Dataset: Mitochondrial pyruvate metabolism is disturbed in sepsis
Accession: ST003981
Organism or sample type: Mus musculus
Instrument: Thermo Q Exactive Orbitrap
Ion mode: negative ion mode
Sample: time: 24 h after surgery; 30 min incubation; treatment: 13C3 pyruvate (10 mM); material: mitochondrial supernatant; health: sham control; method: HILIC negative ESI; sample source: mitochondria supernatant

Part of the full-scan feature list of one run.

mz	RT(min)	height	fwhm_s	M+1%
147.030	10.17	4.2e5	9	-
206.957	10.17	3.1e5	18	-
221.037	10.19	3.3e5	22	-
270.081	10.20	4.6e5	34	-
115.921	10.21	1.1e7	5	-
329.984	10.25	3.6e5	22	-
327.989	10.26	9.1e5	21	-
108.029	10.28	6.2e6	17	-
122.045	10.28	1.9e6	25	-
181.045	10.28	1.7e6	19	-
189.944	10.28	4.5e5	19	-
328.987	10.29	1.1e6	21	-
379.233	10.29	3.6e5	25	-
380.237	10.31	7.1e6	25	-
92.023	10.31	3.4e6	25	-
146.966	10.31	1.8e6	23	-
199.055	10.31	1.2e6	16	-
364.241	10.31	8.1e5	24	-
205.031	10.31	7.4e5	28	-
249.144	10.31	7.3e5	31	-
147.030	10.31	4.3e5	5	-
235.908	10.31	3.9e5	25	-
279.012	10.31	3.5e5	26	-
294.039	10.31	3.5e5	20	-
408.305	10.31	3.1e5	26	-
219.000	10.32	8.3e5	27	-
265.139	10.38	1.2e6	32	-
428.237	10.38	3.6e5	25	-
352.206	10.41	8.9e5	37	-
147.030	10.43	3.8e5	6	-
144.027	10.43	3.3e5	39	-
89.016	10.45	8.8e6	7	6
349.159	10.46	5.2e5	34	-
377.227	10.48	4.6e5	14	-
174.996	10.49	4.4e6	40	-
188.017	10.49	7.5e5	39	-
138.067	10.49	4.8e5	16	-
155.035	10.49	3.4e5	41	-
254.024	10.51	9.7e5	14	-
421.235	10.51	5.1e5	14	-
